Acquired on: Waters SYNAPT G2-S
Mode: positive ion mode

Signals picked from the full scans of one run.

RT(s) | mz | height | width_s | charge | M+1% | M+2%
716 | 345.251 | 1.5e3 | 8 | - | - | -
716 | 213.146 | 1.4e3 | 8 | - | - | -
716 | 335.224 | 1.1e3 | 23 | - | - | -
718 | 489.223 | 1.8e4 | 9 | 1 | 24 | -
718 | 505.198 | 1.8e4 | 9 | 1 | 24 | 7
718 | 395.214 | 1.8e4 | 9 | 1 | 21 | -
718 | 484.267 | 8.1e3 | 9 | - | - | -
718 | 716.466 | 3.8e3 | 11 | - | - | -
718 | 576.431 | 3.7e3 | 7 | - | - | -
718 | 161.091 | 3.2e3 | 11 | - | - | -
718 | 467.240 | 2.6e3 | 9 | - | - | -
718 | 225.110 | 2.5e3 | 7 | - | - | -
718 | 225.088 | 1.9e3 | 7 | - | - | -
720 | 335.130 | 1.8e5 | 7 | 1 | 18 | 2
720 | 399.259 | 1.3e5 | 7 | 1 | 17 | -
720 | 351.104 | 6.4e4 | 7 | 1 | 20 | 8
720 | 149.018 | 4.4e4 | 7 | - | - | -
720 | 421.242 | 4.3e4 | 9 | - | - | -
720 | 299.164 | 2.4e4 | 7 | - | - | -
720 | 437.217 | 2.3e4 | 7 | - | - | -
720 | 177.087 | 9.0e3 | 11 | - | - | -
720 | 91.048 | 8.7e3 | 7 | - | - | -
720 | 163.034 | 8.0e3 | 7 | - | - | -
720 | 276.053 | 7.5e3 | 7 | - | - | -
720 | 199.070 | 4.3e3 | 7 | - | - | -
720 | 278.049 | 3.4e3 | 7 | - | - | -
720 | 672.438 | 2.8e3 | 11 | - | - | -
720 | 533.403 | 2.3e3 | 7 | - | - | -
720 | 313.146 | 1.9e3 | 11 | - | - | -
724 | 405.269 | 1.4e4 | 9 | 1 | 29 | -
724 | 361.241 | 1.3e4 | 7 | - | - | -
724 | 444.343 | 1.1e4 | 9 | 1 | 26 | -
724 | 383.286 | 9.9e3 | 7 | 1 | 26 | -
724 | 313.238 | 8.1e3 | 9 | 1 | 15 | -
724 | 271.154 | 7.7e3 | 9 | - | - | -
724 | 488.371 | 7.4e3 | 9 | - | - | -
724 | 427.315 | 7.4e3 | 7 | - | - | -
724 | 377.215 | 6.5e3 | 9 | - | - | -
724 | 449.298 | 4.4e3 | 7 | - | - | -
724 | 269.209 | 3.5e3 | 9 | - | - | -
724 | 465.273 | 3.3e3 | 7 | - | - | -
724 | 227.126 | 3.1e3 | 7 | - | - | -
724 | 329.213 | 2.7e3 | 9 | - | - | -
724 | 317.212 | 2.4e3 | 17 | - | - | -
724 | 251.163 | 2.2e3 | 9 | - | - | -
724 | 315.183 | 1.9e3 | 7 | - | - | -
724 | 121.059 | 1.9e3 | 9 | - | - | -
724 | 165.087 | 1.4e3 | 7 | - | - | -
724 | 584.379 | 1.4e3 | 9 | - | - | -
724 | 133.080 | 1.0e3 | 13 | - | - | -
726 | 219.172 | 3.8e3 | 11 | - | - | -
726 | 388.400 | 3.4e3 | 6 | 1 | 38 | -
728 | 177.160 | 2.1e3 | 10 | - | - | -
728 | 279.232 | 9.5e2 | 74 | - | - | -
730 | 277.215 | 2.1e3 | 23 | - | - | -
730 | 255.231 | 2.1e3 | 17 | - | - | -
730 | 135.075 | 1.3e3 | 11 | - | - | -
731 | 301.143 | 8.0e4 | 9 | 1 | 14 | -
731 | 149.018 | 3.1e4 | 9 | 1 | 8 | -
731 | 317.118 | 9.9e3 | 9 | - | - | -
731 | 163.034 | 4.6e3 | 9 | - | - | -
731 | 121.022 | 4.2e3 | 9 | - | - | -
731 | 219.988 | 1.8e3 | 6 | - | - | -
733 | 273.185 | 2.1e4 | 9 | 1 | 15 | -
733 | 255.174 | 2.6e3 | 9 | - | - | -
733 | 340.399 | 1.4e3 | 7 | - | - | -
737 | 191.140 | 1.4e3 | 13 | - | - | -
737 | 237.220 | 1.1e3 | 29 | - | - | -
737 | 508.401 | 1.0e3 | 17 | - | - | -
739 | 746.557 | 6.3e3 | 6 | 1 | 48 | -
739 | 214.214 | 1.9e3 | 6 | - | - | -
739 | 228.230 | 1.3e3 | 15 | - | - | -
739 | 181.118 | 1.1e3 | 9 | - | - | -
741 | 702.529 | 1.3e4 | 8 | - | - | -
743 | 575.122 | 2.0e4 | 9 | 1 | 30 | 5
743 | 614.470 | 1.5e4 | 7 | 1 | 34 | -
743 | 658.500 | 1.3e4 | 9 | - | - | -
743 | 592.149 | 1.2e4 | 9 | 1 | 29 | -
743 | 597.105 | 8.7e3 | 7 | 1 | 34 | -
743 | 613.082 | 5.7e3 | 7 | 1 | 29 | -
743 | 854.624 | 1.7e3 | 9 | - | - | -
743 | 635.400 | 1.3e3 | 11 | - | - | -
743 | 378.269 | 1.1e3 | 9 | - | - | -
743 | 356.303 | 1.0e3 | 55 | - | - | -
745 | 570.440 | 1.4e4 | 11 | 1 | 32 | -
745 | 810.594 | 5.1e3 | 9 | 1 | 46 | -
745 | 591.372 | 2.7e3 | 9 | - | - | -
745 | 327.082 | 2.0e3 | 13 | - | - | -
745 | 237.184 | 1.2e3 | 17 | - | - | -
748 | 526.411 | 7.5e3 | 11 | 1 | 22 | -
748 | 766.566 | 6.2e3 | 9 | 1 | 38 | -
748 | 482.382 | 3.7e3 | 9 | - | - | -
750 | 227.199 | 7.2e3 | 11 | 1 | 13 | -
750 | 722.534 | 6.0e3 | 9 | 1 | 53 | -
750 | 678.505 | 5.1e3 | 9 | 1 | 48 | -
750 | 265.253 | 2.0e3 | 23 | - | - | -
750 | 399.281 | 1.7e3 | 6 | - | - | -
750 | 247.242 | 1.3e3 | 31 | - | - | -
750 | 542.443 | 1.1e3 | 9 | - | - | -
750 | 263.237 | 9.8e2 | 13 | - | - | -
752 | 634.476 | 6.9e3 | 8 | 1 | 40 | -
752 | 243.883 | 1.8e3 | 97 | - | - | -
752 | 281.248 | 1.7e3 | 13 | - | - | -
752 | 371.190 | 1.5e3 | 11 | - | - | -
752 | 321.243 | 1.2e3 | 27 | - | - | -
754 | 283.225 | 1.1e4 | 8 | 1 | 18 | -
754 | 546.417 | 9.7e3 | 8 | 1 | 29 | -
754 | 368.431 | 8.2e3 | 13 | 1 | 36 | -
754 | 590.447 | 7.9e3 | 10 | - | - | -
754 | 327.254 | 6.8e3 | 10 | - | - | -
754 | 228.231 | 5.7e3 | 10 | - | - | -
754 | 349.300 | 2.2e3 | 13 | - | - | -
754 | 269.248 | 1.8e3 | 17 | 1 | 23 | -
754 | 595.394 | 1.7e3 | 13 | - | - | -
754 | 529.391 | 1.3e3 | 9 | - | - | -
754 | 299.201 | 1.3e3 | 8 | - | - | -
754 | 371.284 | 1.1e3 | 13 | - | - | -
754 | 573.419 | 9.4e2 | 8 | - | - | -
756 | 270.279 | 8.8e3 | 9 | - | - | -
756 | 502.389 | 6.1e3 | 9 | 1 | 28 | -
756 | 458.359 | 3.6e3 | 11 | 1 | 22 | -
756 | 343.229 | 3.4e3 | 9 | 1 | 16 | -
756 | 441.331 | 3.1e3 | 11 | 1 | 25 | -
756 | 550.449 | 2.6e3 | 27 | 1 | 34 | 18
756 | 117.064 | 2.3e3 | 9 | - | - | -
756 | 255.210 | 1.9e3 | 11 | - | - | -
756 | 485.362 | 1.8e3 | 13 | - | - | -
756 | 315.180 | 1.7e3 | 13 | - | - | -
756 | 479.288 | 1.6e3 | 9 | - | - | -
756 | 273.223 | 1.5e3 | 19 | - | - | -
756 | 507.342 | 1.3e3 | 7 | - | - | -
756 | 435.260 | 1.2e3 | 9 | - | - | -
756 | 551.369 | 1.2e3 | 9 | - | - | -
756 | 271.154 | 1.1e3 | 15 | - | - | -
758 | 331.229 | 1.0e4 | 9 | 1 | 25 | -
758 | 313.217 | 4.3e3 | 29 | 1 | 22 | -
758 | 375.257 | 3.7e3 | 11 | - | - | -
758 | 291.232 | 2.6e3 | 21 | - | - | -
758 | 391.232 | 2.2e3 | 11 | - | - | -
758 | 419.286 | 1.9e3 | 9 | 1 | 24 | -
758 | 397.303 | 1.7e3 | 13 | - | - | -
758 | 347.204 | 1.7e3 | 9 | - | - | -
758 | 227.126 | 1.6e3 | 9 | - | - | -
758 | 329.192 | 1.5e3 | 9 | - | - | -
758 | 463.316 | 1.5e3 | 11 | - | - | -
758 | 183.097 | 1.3e3 | 9 | - | - | -
758 | 668.645 | 1.2e3 | 25 | - | - | -
762 | 425.225 | 3.8e3 | 7 | - | - | -
764 | 614.506 | 2.2e3 | 9 | - | - | -
764 | 638.632 | 1.7e3 | 21 | 1 | 61 | -
766 | 282.281 | 1.0e3 | 25 | - | - | -
766 | 245.226 | 9.5e2 | 29 | - | - | -
768 | 309.206 | 3.0e4 | 8 | 1 | 15 | -
768 | 732.479 | 3.1e3 | 8 | - | - | -
768 | 171.134 | 2.0e3 | 8 | - | - | -
768 | 283.264 | 1.9e3 | 52 | 1 | 30 | -
768 | 315.234 | 1.0e3 | 15 | - | - | -
770 | 760.611 | 1.4e3 | 19 | 1 | 70 | -
770 | 709.595 | 1.2e3 | 13 | - | - | -
772 | 335.129 | 1.5e3 | 44 | - | - | -
772 | 275.237 | 1.3e3 | 11 | - | - | -
775 | 357.245 | 3.3e3 | 11 | - | - | -
775 | 733.577 | 1.3e3 | 13 | 1 | 29 | -
775 | 716.581 | 1.2e3 | 23 | - | - | -
777 | 297.242 | 2.0e4 | 11 | 1 | 20 | -
777 | 341.271 | 7.9e3 | 11 | 1 | 29 | -
777 | 228.231 | 5.7e3 | 9 | - | - | -
777 | 100.951 | 5.4e3 | 88 | - | - | -
777 | 708.592 | 2.5e3 | 27 | - | - | -
777 | 90.500 | 2.4e3 | 27 | - | - | -
777 | 113.958 | 1.6e3 | 11 | - | - | -
777 | 305.248 | 1.5e3 | 35 | - | - | -
777 | 165.986 | 1.5e3 | 61 | - | - | -
777 | 717.584 | 9.4e2 | 21 | - | - | -
779 | 251.046 | 1.7e4 | 6 | - | - | -
781 | 155.124 | 2.8e3 | 116 | - | - | -
781 | 103.949 | 2.1e3 | 127 | - | - | -
781 | 419.292 | 1.2e3 | 9 | - | - | -
783 | 98.955 | 1.5e4 | 84 | - | - | -
783 | 139.983 | 1.1e4 | 76 | - | - | -
783 | 512.431 | 9.1e3 | 7 | - | - | -
783 | 556.461 | 4.6e3 | 11 | - | - | -
783 | 141.978 | 3.9e3 | 82 | - | - | -
783 | 672.552 | 3.3e3 | 11 | 1 | 38 | -
783 | 124.959 | 2.3e3 | 59 | - | - | -
783 | 99.506 | 2.0e3 | 50 | - | - | -
783 | 115.958 | 1.8e3 | 46 | - | - | -
783 | 575.264 | 1.2e3 | 44 | - | - | -
783 | 126.954 | 1.1e3 | 48 | - | - | -
783 | 242.247 | 1.1e3 | 6 | - | - | -
783 | 140.989 | 9.6e2 | 33 | - | - | -
785 | 468.402 | 1.0e4 | 13 | - | - | -
785 | 407.346 | 1.0e4 | 7 | - | - | -
785 | 424.373 | 5.1e3 | 7 | - | - | -
788 | 363.317 | 1.6e4 | 9 | 1 | 20 | -
788 | 341.271 | 1.3e4 | 9 | - | - | -
788 | 151.093 | 5.5e3 | 96 | - | - | -
788 | 385.299 | 5.1e3 | 9 | - | - | -
788 | 357.246 | 5.0e3 | 9 | 1 | 20 | -
788 | 319.288 | 4.4e3 | 7 | - | - | -
788 | 401.275 | 2.6e3 | 11 | - | - | -
788 | 99.963 | 2.1e3 | 92 | - | - | -
788 | 195.119 | 1.7e3 | 9 | - | - | -
788 | 328.270 | 1.3e3 | 50 | - | - | -
788 | 133.080 | 1.0e3 | 21 | - | - | -
790 | 161.077 | 1.3e3 | 86 | - | - | -
790 | 284.297 | 1.2e3 | 27 | - | - | -
794 | 184.031 | 2.0e3 | 9 | - | - | -
794 | 884.711 | 1.6e3 | 23 | - | - | -
794 | 664.543 | 1.6e3 | 21 | - | - | -
794 | 286.221 | 1.6e3 | 21 | - | - | -
794 | 612.580 | 1.3e3 | 7 | - | - | -
794 | 105.948 | 1.1e3 | 122 | - | - | -
796 | 269.100 | 1.9e5 | 9 | 1 | 15 | 4
796 | 241.067 | 6.6e3 | 9 | - | - | -
796 | 213.034 | 1.6e3 | 11 | - | - | -
796 | 377.333 | 1.4e3 | 29 | - | - | -
796 | 225.035 | 1.4e3 | 7 | - | - | -
796 | 591.237 | 1.1e3 | 36 | - | - | -
800 | 150.098 | 2.1e3 | 90 | - | - | -
800 | 686.570 | 1.6e3 | 21 | 1 | 46 | -
800 | 101.958 | 1.2e3 | 56 | - | - | -
800 | 519.350 | 1.1e3 | 13 | - | - | -
800 | 114.097 | 1.0e3 | 54 | - | - | -
804 | 730.598 | 2.9e3 | 13 | 1 | 49 | 18
804 | 705.534 | 1.1e3 | 40 | - | - | -
804 | 145.949 | 1.1e3 | 46 | - | - | -
804 | 642.537 | 1.0e3 | 10 | - | - | -
806 | 311.258 | 2.8e4 | 11 | 1 | 18 | -
806 | 355.287 | 6.4e3 | 11 | 1 | 17 | -
806 | 896.506 | 4.6e3 | 6 | 1 | 41 | -
806 | 327.233 | 4.4e3 | 11 | - | - | -
806 | 371.262 | 2.5e3 | 13 | - | - | -
806 | 901.456 | 1.9e3 | 9 | - | - | -
806 | 427.256 | 1.2e3 | 15 | - | - | -
806 | 355.075 | 1.2e3 | 32 | 1 | 36 | -
806 | 368.267 | 1.0e3 | 60 | - | - | -
806 | 568.495 | 9.9e2 | 11 | - | - | -
808 | 663.481 | 1.8e3 | 44 | - | - | -
808 | 524.466 | 1.1e3 | 11 | - | - | -
810 | 703.572 | 1.1e3 | 17 | - | - | -
810 | 202.105 | 1.1e3 | 76 | - | - | -
813 | 664.560 | 2.1e3 | 17 | - | - | -
813 | 284.239 | 2.0e3 | 146 | - | - | -
813 | 658.535 | 1.2e3 | 11 | - | - | -
813 | 535.268 | 1.2e3 | 84 | - | - | -
815 | 337.239 | 4.2e3 | 10 | 1 | 19 | -
815 | 256.263 | 4.0e3 | 13 | - | - | -
815 | 144.977 | 1.9e3 | 129 | - | - | -
815 | 419.382 | 1.7e3 | 9 | - | - | -
815 | 614.504 | 1.5e3 | 13 | - | - | -
815 | 241.178 | 9.9e2 | 10 | - | - | -
815 | 171.134 | 9.4e2 | 15 | - | - | -
817 | 526.446 | 1.3e3 | 8 | - | - | -
817 | 570.475 | 1.2e3 | 6 | - | - | -
819 | 441.308 | 4.3e3 | 59 | - | - | -
819 | 340.325 | 2.9e3 | 8 | - | - | -
819 | 494.581 | 1.7e3 | 8 | - | - | -
819 | 482.418 | 1.6e3 | 13 | - | - | -
819 | 664.543 | 1.1e3 | 25 | - | - | -
819 | 140.987 | 9.6e2 | 11 | - | - | -
821 | 270.279 | 4.1e4 | 7 | 1 | 15 | -
821 | 840.678 | 3.6e3 | 13 | 1 | 43 | 12
821 | 377.332 | 2.2e3 | 11 | - | - | -
821 | 421.360 | 1.8e3 | 13 | - | - | -
821 | 180.121 | 1.4e3 | 75 | - | - | -
821 | 236.168 | 9.9e2 | 50 | - | - | -
821 | 113.065 | 9.4e2 | 63 | - | - | -
823 | 124.081 | 5.3e3 | 86 | 1 | 11 | -
823 | 282.280 | 5.0e3 | 9 | - | - | -
823 | 175.094 | 2.7e3 | 67 | - | - | -
823 | 174.086 | 1.6e3 | 65 | - | - | -
823 | 152.077 | 9.5e2 | 29 | - | - | -
827 | 640.611 | 4.1e3 | 11 | 1 | 37 | -
827 | 788.642 | 2.3e3 | 11 | 1 | 58 | 19
827 | 451.312 | 9.8e2 | 15 | - | - | -
829 | 610.599 | 3.0e3 | 8 | 1 | 32 | -
829 | 284.295 | 1.4e3 | 23 | - | - | -
829 | 181.104 | 1.1e3 | 54 | - | - | -
831 | 550.647 | 8.1e3 | 19 | 1 | 46 | -
833 | 429.250 | 4.3e3 | 13 | 1 | 25 | -
833 | 149.018 | 1.4e3 | 17 | - | - | -
833 | 442.311 | 1.4e3 | 44 | - | - | -
833 | 125.102 | 1.1e3 | 44 | - | - | -
833 | 548.446 | 1.0e3 | 11 | 2 | 50 | -
833 | 427.313 | 9.3e2 | 11 | - | - | -
835 | 413.275 | 9.9e3 | 11 | 1 | 22 | -
835 | 153.109 | 4.7e3 | 107 | - | - | -
835 | 112.081 | 3.3e3 | 103 | - | - | -
835 | 109.070 | 1.8e3 | 99 | - | - | -
835 | 152.113 | 1.4e3 | 52 | - | - | -
835 | 200.142 | 9.9e2 | 46 | - | - | -
838 | 393.305 | 9.3e3 | 11 | 1 | 30 | -
838 | 110.065 | 5.1e3 | 94 | - | - | -
838 | 111.086 | 4.9e3 | 90 | - | - | -
838 | 149.077 | 4.3e3 | 72 | - | - | -
838 | 122.065 | 3.8e3 | 90 | - | - | -
838 | 136.082 | 3.4e3 | 90 | - | - | -
838 | 138.097 | 3.1e3 | 76 | - | - | -
838 | 163.093 | 3.0e3 | 86 | - | - | -
838 | 126.097 | 2.9e3 | 90 | - | - | -
838 | 165.109 | 2.8e3 | 80 | - | - | -
838 | 192.121 | 2.6e3 | 65 | - | - | -
838 | 409.280 | 2.6e3 | 13 | 1 | 29 | -
838 | 177.109 | 2.3e3 | 77 | - | - | -
838 | 97.962 | 2.2e3 | 82 | - | - | -
838 | 190.105 | 2.1e3 | 79 | - | - | -
838 | 194.137 | 2.1e3 | 27 | - | - | -
838 | 176.089 | 1.8e3 | 59 | - | - | -
838 | 167.125 | 1.8e3 | 65 | - | - | -
838 | 137.077 | 1.8e3 | 67 | - | - | -
838 | 453.796 | 1.8e3 | 25 | - | - | -
838 | 148.082 | 1.8e3 | 75 | - | - | -
838 | 139.093 | 1.6e3 | 9 | - | - | -
838 | 179.126 | 1.6e3 | 44 | - | - | -
838 | 204.121 | 1.5e3 | 30 | - | - | -
838 | 189.110 | 1.4e3 | 9 | - | - | -
838 | 140.113 | 1.4e3 | 36 | - | - | -
838 | 243.135 | 1.4e3 | 9 | - | - | -
838 | 141.953 | 1.4e3 | 11 | - | - | -
838 | 111.073 | 1.2e3 | 44 | - | - | -
838 | 188.090 | 1.2e3 | 61 | - | - | -
838 | 233.151 | 1.1e3 | 29 | - | - | -
838 | 217.118 | 1.1e3 | 69 | - | - | -
838 | 147.060 | 1.1e3 | 9 | - | - | -
838 | 135.061 | 1.1e3 | 56 | - | - | -
838 | 231.135 | 1.1e3 | 9 | - | - | -
838 | 221.150 | 9.6e2 | 19 | - | - | -
838 | 146.066 | 9.6e2 | 21 | - | - | -
838 | 95.054 | 9.5e2 | 100 | - | - | -
838 | 191.126 | 9.4e2 | 69 | - | - | -
840 | 325.276 | 3.9e3 | 10 | - | - | -
840 | 134.066 | 1.5e3 | 96 | - | - | -
840 | 97.069 | 1.1e3 | 88 | - | - | -
842 | 591.241 | 1.2e3 | 35 | 1 | 60 | -
842 | 441.332 | 1.1e3 | 34 | - | - | -
844 | 395.215 | 1.3e3 | 24 | - | - | -
846 | 796.651 | 3.7e3 | 19 | 1 | 50 | 11
848 | 178.105 | 1.5e3 | 97 | - | - | -
848 | 696.676 | 1.5e3 | 7 | - | - | -
848 | 846.689 | 1.1e3 | 17 | 1 | 71 | -
851 | 635.514 | 1.3e3 | 30 | 2 | 76 | -
853 | 628.523 | 1.9e3 | 6 | - | - | -
855 | 584.494 | 3.0e3 | 8 | 1 | 29 | -
855 | 947.781 | 1.6e3 | 25 | - | - | -
855 | 691.518 | 1.4e3 | 21 | - | - | -
857 | 540.465 | 3.7e3 | 6 | - | - | -
857 | 666.666 | 1.4e3 | 17 | - | - | -
859 | 496.437 | 3.2e3 | 7 | - | - | -
859 | 457.283 | 2.8e3 | 25 | 1 | 35 | -
859 | 705.529 | 1.6e3 | 17 | 1 | 52 | 29
859 | 485.317 | 1.1e3 | 21 | - | - | -
859 | 722.585 | 1.1e3 | 28 | 2 | 57 | -
859 | 931.802 | 1.1e3 | 76 | - | - | -
859 | 663.485 | 1.0e3 | 38 | - | - | -
859 | 216.835 | 9.3e2 | 25 | - | - | -
861 | 391.349 | 5.8e3 | 9 | - | - | -
861 | 435.379 | 3.2e3 | 9 | - | - | -
861 | 369.304 | 2.9e3 | 9 | - | - | -
861 | 413.333 | 2.2e3 | 11 | - | - | -
861 | 385.279 | 2.1e3 | 9 | - | - | -
861 | 347.321 | 2.0e3 | 11 | - | - | -
861 | 705.539 | 1.6e3 | 44 | 1 | 54 | 49
861 | 839.328 | 1.5e3 | 31 | 1 | 49 | -
861 | 182.187 | 1.4e3 | 53 | - | - | -
861 | 442.314 | 1.1e3 | 27 | - | - | -
861 | 599.464 | 1.0e3 | 31 | 1 | 50 | -
861 | 693.557 | 9.5e2 | 42 | - | - | -
865 | 325.275 | 1.9e3 | 13 | - | - | -
865 | 505.199 | 1.9e3 | 31 | - | - | -
867 | 522.613 | 3.6e3 | 13 | 1 | 49 | -
867 | 719.553 | 1.6e3 | 31 | 1 | 46 | -
867 | 691.521 | 1.4e3 | 11 | - | - | -
867 | 677.504 | 1.3e3 | 32 | 1 | 54 | -
867 | 733.570 | 1.1e3 | 23 | 1 | 59 | -
867 | 200.860 | 9.7e2 | 17 | - | - | -
871 | 752.620 | 3.2e3 | 10 | 1 | 42 | -
873 | 338.346 | 6.0e3 | 9 | 1 | 26 | -
873 | 143.954 | 4.4e3 | 11 | - | - | -
873 | 145.949 | 1.9e3 | 11 | - | - | -
873 | 101.958 | 1.8e3 | 11 | - | - | -
873 | 142.985 | 1.3e3 | 11 | - | - | -
873 | 122.958 | 1.1e3 | 24 | - | - | -
875 | 98.955 | 5.3e4 | 9 | - | - | -
875 | 139.983 | 3.3e4 | 9 | 1 | 8 | 42
875 | 100.951 | 1.9e4 | 9 | 1 | 6 | 13
875 | 124.959 | 9.2e3 | 9 | - | - | -
875 | 115.958 | 6.1e3 | 9 | - | - | -
875 | 90.501 | 5.4e3 | 9 | - | - | -
875 | 99.962 | 5.0e3 | 11 | - | - | -
875 | 165.987 | 4.3e3 | 9 | - | - | -
875 | 243.884 | 3.8e3 | 9 | - | - | -
875 | 126.954 | 3.5e3 | 9 | - | - | -
875 | 99.506 | 3.2e3 | 11 | - | - | -
875 | 78.992 | 2.7e3 | 11 | - | - | -
875 | 117.953 | 2.2e3 | 11 | - | - | -
875 | 453.796 | 2.1e3 | 11 | - | - | -
875 | 69.987 | 2.0e3 | 9 | - | - | -
875 | 91.498 | 1.8e3 | 9 | - | - | -
875 | 215.887 | 1.8e3 | 11 | - | - | -
